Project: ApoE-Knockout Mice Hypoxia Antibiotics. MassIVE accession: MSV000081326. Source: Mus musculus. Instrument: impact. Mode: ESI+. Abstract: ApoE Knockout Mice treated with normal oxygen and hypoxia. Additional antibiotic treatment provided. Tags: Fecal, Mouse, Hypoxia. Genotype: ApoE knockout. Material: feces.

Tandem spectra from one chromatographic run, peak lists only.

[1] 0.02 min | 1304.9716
strong (>30%): 701.961 703.960
medium (5-30%): 361.959 371.765 602.036 622.032 683.956 684.966 685.947 702.968 704.974 711.955 740.661 1304.977
weak (<5%): 682.809 686.946 702.919 724.938

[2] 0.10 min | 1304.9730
strong (>30%): 685.953 701.959 703.959
medium (5-30%): 582.032 619.940 622.008 681.961 683.951 684.922 684.962 685.890 686.889 686.934 702.958 711.838 711.941 1304.985

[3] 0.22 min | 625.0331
strong (>30%): 622.028 623.030
medium (5-30%): 477.988 540.005 558.016
weak (<5%): 289.942 292.926 331.953 351.958 393.971 413.976 415.969 455.985 457.987 475.994 478.990 541.004 559.019

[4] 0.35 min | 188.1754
strong (>30%): 118.920 136.932 154.941 172.951
medium (5-30%): 84.048 86.959 100.077 102.926 112.118 114.033 120.922 122.061 154.902 156.953 163.031 168.965 178.982 183.148

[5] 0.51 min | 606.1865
strong (>30%): 172.071 348.102
medium (5-30%): 126.079 128.044 137.072 141.019 173.076 217.114 349.107
weak (<5%): 113.022 116.042 125.076 131.039 159.026 217.072 252.164 265.081 274.095

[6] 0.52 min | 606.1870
strong (>30%): 172.071 348.104
medium (5-30%): 126.079 128.044 159.029 204.085 217.122 348.058 349.103
weak (<5%): 85.029 87.044 99.045 113.023 141.019 173.072 201.123 329.156 427.067

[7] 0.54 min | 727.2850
strong (>30%): 204.086 217.119 274.089 506.242
medium (5-30%): 103.043 121.026 138.052 166.050 167.032 179.033 186.077 196.057 215.050 256.082 292.099 300.156 318.167 507.243

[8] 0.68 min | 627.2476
strong (>30%): 167.034 186.076 189.086 197.043 204.086 274.092 275.095 624.034
medium (5-30%): 121.028 126.054 138.054 144.066 168.064 179.032 292.100 306.167 495.187 625.037

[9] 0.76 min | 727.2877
strong (>30%): 167.033 274.092
medium (5-30%): 121.028 126.055 138.056 179.034 186.075 197.044 204.087 214.072 256.080 275.096 292.102 300.119 318.127 399.187 417.197 506.246

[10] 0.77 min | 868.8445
strong (>30%): 167.033 274.091 573.250 789.364
medium (5-30%): 126.054 179.031 186.076 197.044 204.085 215.053 217.115 256.081 292.102 369.174 555.239 574.253 603.302 790.364

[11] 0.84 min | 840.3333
strong (>30%): 197.046 274.092 732.339
medium (5-30%): 121.028 138.058 167.034 186.078 196.060 204.088 217.119 256.081 275.095 292.103 480.206 481.204 498.216 516.229 733.340

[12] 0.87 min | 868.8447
strong (>30%): 274.092 292.102
medium (5-30%): 121.027 167.033 179.033 186.077 197.045 199.107 204.086 217.120 232.083 256.082 275.095 387.187 555.238 573.249 603.298 789.360

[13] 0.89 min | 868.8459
strong (>30%): 274.092
medium (5-30%): 121.028 167.034 179.034 186.076 197.045 204.088 215.055 217.117 256.082 275.094 292.102 555.241 573.249 574.252 603.296 789.360 790.360

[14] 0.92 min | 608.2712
strong (>30%): 121.027 167.034 186.076 197.045 230.114 274.091 444.244
medium (5-30%): 101.072 126.056 138.057 151.041 179.034 204.087 212.102 215.055 292.103 325.185 331.160

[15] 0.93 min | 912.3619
strong (>30%): 274.091 292.101
medium (5-30%): 167.033 179.034 186.079 197.043 204.088 214.071 217.119 256.081 275.097 603.299 624.261 642.276 660.283 661.287 876.393 877.395

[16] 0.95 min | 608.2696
strong (>30%): 121.027 126.056 167.035 197.045 214.072 217.118 230.113 274.091 292.099 325.184 444.242
medium (5-30%): 127.058 128.033 151.040 179.035 186.078 196.059 204.085

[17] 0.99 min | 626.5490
strong (>30%): 623.031 624.033
medium (5-30%): 126.055 138.055 167.035 186.076 197.043 204.086 215.057 250.912 274.091 292.107 395.969 476.991 478.993 541.005 543.013 625.047

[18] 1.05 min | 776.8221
strong (>30%): 274.091 605.310
medium (5-30%): 121.028 167.034 186.076 196.062 197.044 201.123 204.086 229.119 256.080 275.093 292.102 399.188 417.197 498.253 516.266 606.317

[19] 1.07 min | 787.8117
strong (>30%): 204.087 274.092 292.102
medium (5-30%): 121.030 126.053 138.055 144.067 167.034 179.032 186.076 197.046 198.047 215.056 232.080 256.082 314.082 399.185 605.305

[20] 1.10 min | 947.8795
strong (>30%): 197.044 204.086 274.090 292.102
medium (5-30%): 138.053 139.060 144.069 167.031 168.064 179.033 186.075 256.083 275.091 366.134 449.232 603.287 731.260 731.316

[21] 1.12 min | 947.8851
strong (>30%): 204.085 274.092
medium (5-30%): 121.026 126.054 138.056 167.035 179.031 186.077 197.045 205.095 217.115 256.088 275.097 292.101 345.145 366.137 603.302 731.324

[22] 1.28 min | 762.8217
strong (>30%): 167.033 197.045 204.088 274.089 577.317
medium (5-30%): 121.031 126.057 179.035 186.073 196.059 201.123 214.062 256.078 260.122 275.094 292.107 316.096 377.201

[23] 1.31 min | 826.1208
strong (>30%): 188.071 622.029
medium (5-30%): 146.060 167.037 189.078 205.097 623.030 624.019
weak (<5%): 91.039 144.079 182.048 186.074 196.062 204.085 206.102 526.150 608.174 622.778

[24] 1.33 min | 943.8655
strong (>30%): 204.088 274.091 292.105 939.404
medium (5-30%): 121.027 122.026 126.058 138.053 154.050 167.033 179.036 186.073 197.044 232.081 275.097 574.241 666.273 737.313

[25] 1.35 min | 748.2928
strong (>30%): 167.033 179.032 197.044 204.087 274.092 300.119 316.101 506.243
medium (5-30%): 126.056 178.050 186.075 215.057 256.083 292.101 318.128 334.115 399.184 417.200

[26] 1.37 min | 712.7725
strong (>30%): 121.028 167.034 197.044 219.131 256.078 274.093 316.104
medium (5-30%): 126.054 138.055 178.048 186.074 204.088 214.071 275.093 292.104 399.187 435.204 537.191

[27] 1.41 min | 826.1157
strong (>30%): 188.070 622.030
medium (5-30%): 146.060 189.072 205.095 621.952 623.033
weak (<5%): 147.063 159.091 204.088 206.100 274.091 292.105 307.108 324.137 366.139 621.726 621.878

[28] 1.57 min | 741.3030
strong (>30%): 274.092 534.276
medium (5-30%): 121.028 126.055 167.033 179.034 186.076 189.087 197.044 204.085 229.119 232.082 256.081 275.094 292.101 306.165 399.186 535.278

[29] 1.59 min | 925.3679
strong (>30%): 204.085 274.091 307.111 324.137 366.137 534.274
medium (5-30%): 138.056 168.062 175.086 186.075 189.079 201.119 217.119 292.103 308.117 316.152 368.122 495.174

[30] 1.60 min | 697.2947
strong (>30%): 197.045 204.087 274.091
medium (5-30%): 121.029 126.056 167.034 168.064 179.033 186.076 219.131 228.134 232.083 247.111 256.079 275.096 292.101 446.259 449.203

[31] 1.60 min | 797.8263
strong (>30%): 179.033 274.091 316.101 605.314
medium (5-30%): 126.056 167.033 182.042 186.076 197.044 204.086 229.117 256.081 292.102 334.109 399.186 498.253 516.264 606.314

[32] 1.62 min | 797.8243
strong (>30%): 179.033 197.044 274.092 316.104 605.314
medium (5-30%): 167.033 186.077 196.063 204.085 214.071 256.082 275.094 292.101 334.113 399.187 498.257 516.263 606.313

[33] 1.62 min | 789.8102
strong (>30%): 167.035 204.088 274.092 292.101 344.182
medium (5-30%): 121.030 138.054 168.063 179.033 186.073 197.045 227.103 232.081 256.080 275.099 345.187 431.212 631.292

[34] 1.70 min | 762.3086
strong (>30%): 167.034 179.034 204.085 274.091 316.101
medium (5-30%): 121.028 166.048 182.046 186.075 189.085 196.061 197.042 238.069 256.081 292.101 306.165 498.255 534.273

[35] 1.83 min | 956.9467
strong (>30%): 274.092 292.102
medium (5-30%): 126.055 167.034 179.034 186.076 196.060 197.045 204.087 214.070 215.055 215.138 232.082 256.081 275.094 293.106 751.431 752.436

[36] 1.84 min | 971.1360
strong (>30%): 622.027
medium (5-30%): 106.065 160.043 174.055 192.047 204.085 274.093 350.116 351.118 623.033
weak (<5%): 138.055 164.054 175.058 186.077 191.082 211.072 292.100 377.143

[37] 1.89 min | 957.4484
strong (>30%): 274.091 292.102
medium (5-30%): 138.056 151.039 167.033 179.033 186.077 197.044 204.086 211.144 214.070 215.140 232.079 256.086 275.095 495.180 751.434 852.479

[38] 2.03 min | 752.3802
strong (>30%): 160.042
medium (5-30%): 116.073 147.046 161.048 191.079 208.109 215.141 255.113 326.206 337.249 341.210 351.117 413.249 460.244 462.257 478.268 481.286 653.357

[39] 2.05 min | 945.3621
strong (>30%): 160.043 350.116 462.265
medium (5-30%): 161.045 191.081 337.251 351.119 463.268 480.275 498.284
weak (<5%): 114.038 162.039 192.085 352.115 464.267 478.260 481.279 516.301

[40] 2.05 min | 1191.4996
strong (>30%): 462.266 463.269 480.277 498.287
medium (5-30%): 337.252 464.269 478.262 481.280 499.290 500.286 516.296 517.298 1013.579 1014.581 1031.588 1032.590 1111.543
weak (<5%): 1112.546

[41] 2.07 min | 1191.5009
strong (>30%): 462.266 463.269 480.277 498.286
medium (5-30%): 337.253 464.267 481.279 482.276 499.290 500.288 516.297 1013.578 1014.580 1031.589 1032.588 1111.542 1112.550
weak (<5%): 517.300

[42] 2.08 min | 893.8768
strong (>30%): 462.267 480.278
medium (5-30%): 301.117 337.251 338.251 463.267 464.270 465.268 481.277 482.280 498.288 499.293 516.294
weak (<5%): 126.021 208.066 241.157 319.242 354.172

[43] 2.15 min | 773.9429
strong (>30%): 126.022 462.266 480.276
medium (5-30%): 159.117 314.141 335.231 337.252 338.255 353.250 355.262 356.266 460.254 463.263 478.262 481.279 482.274 496.270 498.291

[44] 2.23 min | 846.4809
strong (>30%): 462.266 463.269
medium (5-30%): 126.022 267.172 319.242 331.191 337.251 338.255 464.267 480.275 481.279 498.284
weak (<5%): 208.064 227.144 268.178 313.179 482.277 516.298

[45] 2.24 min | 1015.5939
strong (>30%): 462.266 463.270 480.277
medium (5-30%): 319.238 337.252 338.258 464.267 481.281 482.274 498.287 499.286 516.298
weak (<5%): 126.023 208.068 478.262 483.281 496.278 517.305

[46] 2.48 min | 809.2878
strong (>30%): 299.138 809.287
medium (5-30%): 190.089 205.097 229.102 255.112 271.108 300.140 301.121 302.120 315.130 317.112 327.132 411.158 429.169 585.166 603.181 791.275

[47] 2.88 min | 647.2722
strong (>30%): 299.138
medium (5-30%): 115.039 148.076 190.086 205.097 255.113 286.131 300.141 301.119 326.126 327.133 329.146 441.165 443.179 647.270
weak (<5%): 271.105 285.124 411.152

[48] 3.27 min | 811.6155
strong (>30%): 184.073 494.323
medium (5-30%): 104.106 476.313 495.327
weak (<5%): 86.095 105.110 185.076 240.097 258.111 311.261 477.318 495.398 496.328

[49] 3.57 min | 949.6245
strong (>30%): 184.073 496.339
medium (5-30%): 104.107 478.328 497.342
weak (<5%): 185.076 479.332 498.344

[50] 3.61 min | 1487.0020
strong (>30%): 496.340 991.671
medium (5-30%): 104.107 184.073 497.342 992.675 993.678
weak (<5%): 478.330 479.333 498.345 510.356 599.438 994.683 1487.002

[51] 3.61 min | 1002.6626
strong (>30%): 104.107 184.073 496.338 497.342 518.320
medium (5-30%): 459.248 460.251 478.326 519.325 991.668 992.673
weak (<5%): 86.098 105.111 185.076 498.344 508.332 510.355 520.326

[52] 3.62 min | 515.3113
strong (>30%): 104.107 313.272 459.247
medium (5-30%): 146.982 415.222 460.249
weak (<5%): 86.096 105.111 164.991 176.992 184.072 216.978 240.099 314.277 478.270 478.326 479.331 515.308

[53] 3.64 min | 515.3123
strong (>30%): 104.107 459.247
medium (5-30%): 146.981 313.273 460.248
weak (<5%): 86.096 105.110 109.100 162.947 176.991 184.072 216.978 239.237 314.278 335.255 415.222 478.328 515.310

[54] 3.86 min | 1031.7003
strong (>30%): 184.074 510.354 522.354
medium (5-30%): 104.106 492.343 504.348 511.357 523.357 524.362 1031.698
weak (<5%): 185.075 473.262 485.264 505.350 512.360 532.336 544.335 545.340

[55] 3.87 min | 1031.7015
strong (>30%): 104.108 184.074 510.354 511.359 522.354 1031.700
medium (5-30%): 485.263 504.345 523.357 524.366 532.337 544.333
weak (<5%): 104.082 185.078 509.371 512.360 518.315 522.426

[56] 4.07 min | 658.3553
strong (>30%): 202.070 220.080 341.307
medium (5-30%): 95.087 97.103 122.064 127.062 157.103 184.060 203.069 220.025 221.089 238.090 342.307 465.239 483.371 485.363 560.334

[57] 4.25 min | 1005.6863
strong (>30%): 524.370
medium (5-30%): 104.106 184.073 525.373
weak (<5%): 185.077 341.306 506.359 507.363 526.287 526.376

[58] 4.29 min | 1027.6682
strong (>30%): 487.278 546.353 547.355
medium (5-30%): 104.106 184.072 488.282 524.371 548.354
weak (<5%): 86.095 105.093 247.246 300.032 487.164 489.280 491.341 496.358 506.354 525.376

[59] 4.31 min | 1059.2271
strong (>30%): 104.107 184.073 524.370 525.372 546.352
medium (5-30%): 487.280 488.281 506.359 526.376 547.356 548.357 1047.731 1048.737
weak (<5%): 86.098 105.109 507.360 627.466 1049.737

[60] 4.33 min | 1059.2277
strong (>30%): 104.107 184.074 487.281 524.370 525.373 546.353
medium (5-30%): 488.283 506.359 526.381 538.389 547.357 548.361 1047.730 1048.742 1049.742
weak (<5%): 185.075 536.364 546.211

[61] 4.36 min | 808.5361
strong (>30%): 104.107 184.073 487.279 488.284 546.353 547.360
medium (5-30%): 105.112 146.979 193.170 455.225 489.259 489.287 506.366 524.366 546.191 548.351 622.487 627.542

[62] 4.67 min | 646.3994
strong (>30%): 469.364 470.368
medium (5-30%): 199.021 471.369 646.398
weak (<5%): 163.001 165.090 166.096 181.010 184.077 187.073 200.021 451.356 468.355 472.379 511.373 627.380 628.385

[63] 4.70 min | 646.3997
strong (>30%): 469.364 470.367
medium (5-30%): 199.021 471.372 646.398
weak (<5%): 163.000 164.004 165.092 166.093 181.010 182.013 184.073 451.355 468.353 470.273 472.373 627.381 628.384

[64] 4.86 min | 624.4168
strong (>30%): 165.091 622.029
medium (5-30%): 166.094 477.989 540.005
weak (<5%): 125.991 137.097 141.018 289.943 351.962 393.970 395.966 413.976 455.990 457.984 475.994 541.006 558.018

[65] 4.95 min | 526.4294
strong (>30%): 133.086 184.073
medium (5-30%): 86.098 104.106 125.001 142.945 143.016 152.077 155.012 177.113 185.081 197.212 227.950 327.201 341.308 342.311 506.370 524.367

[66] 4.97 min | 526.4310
strong (>30%): 184.073
medium (5-30%): 89.060 104.106 106.120 125.000 133.087 140.070 142.938 184.037 185.078 188.088 239.146 258.107 265.974 327.201 341.287 341.311 383.331

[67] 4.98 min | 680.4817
strong (>30%): 184.073
medium (5-30%): 86.100 111.081 125.000 150.138 178.051 185.074 187.118 200.941 217.133 282.282 283.757 291.202 311.234 360.079 465.243 622.000 677.449

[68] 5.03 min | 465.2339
strong (>30%): 465.233
medium (5-30%): 140.065 174.027 188.064 263.163 278.907 294.284 295.287 321.195 343.194 392.287 401.276 448.440

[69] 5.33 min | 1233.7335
strong (>30%): 186.076 204.087 366.138 367.143
medium (5-30%): 126.056 138.056 144.063 168.066 184.071 187.078 205.092 526.486 544.501 545.497
weak (<5%): 97.030 368.146 528.182 544.455

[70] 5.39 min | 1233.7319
strong (>30%): 204.087 366.139
medium (5-30%): 97.030 138.055 144.066 186.076 187.080 205.090 367.143 526.487 544.487
weak (<5%): 104.110 126.052 127.052 168.065 368.148 528.193 545.487

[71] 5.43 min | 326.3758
strong (>30%): 186.222 326.379
medium (5-30%): 184.206 187.225
weak (<5%): 107.090 119.085 129.067 133.102 135.081 186.190 218.154 253.088 309.137 311.185

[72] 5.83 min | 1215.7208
strong (>30%): 186.075 204.087 366.139
medium (5-30%): 126.056 138.057 144.067 168.065 367.142 368.147 490.461 508.470 780.543
weak (<5%): 86.101 264.266 330.126 384.143 690.241 721.475

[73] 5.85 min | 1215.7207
strong (>30%): 186.076 204.086 366.139
medium (5-30%): 144.068 168.065 184.076 187.079 205.091 367.143 490.468 508.471 780.543
weak (<5%): 124.042 368.142 510.474 781.562 1128.232 1197.715

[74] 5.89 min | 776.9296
strong (>30%): 146.982 184.072 575.502 597.487 721.476
medium (5-30%): 138.054 164.992 186.081 204.088 239.238 274.090 465.235 536.508 573.479 595.467 598.487 719.445 722.476
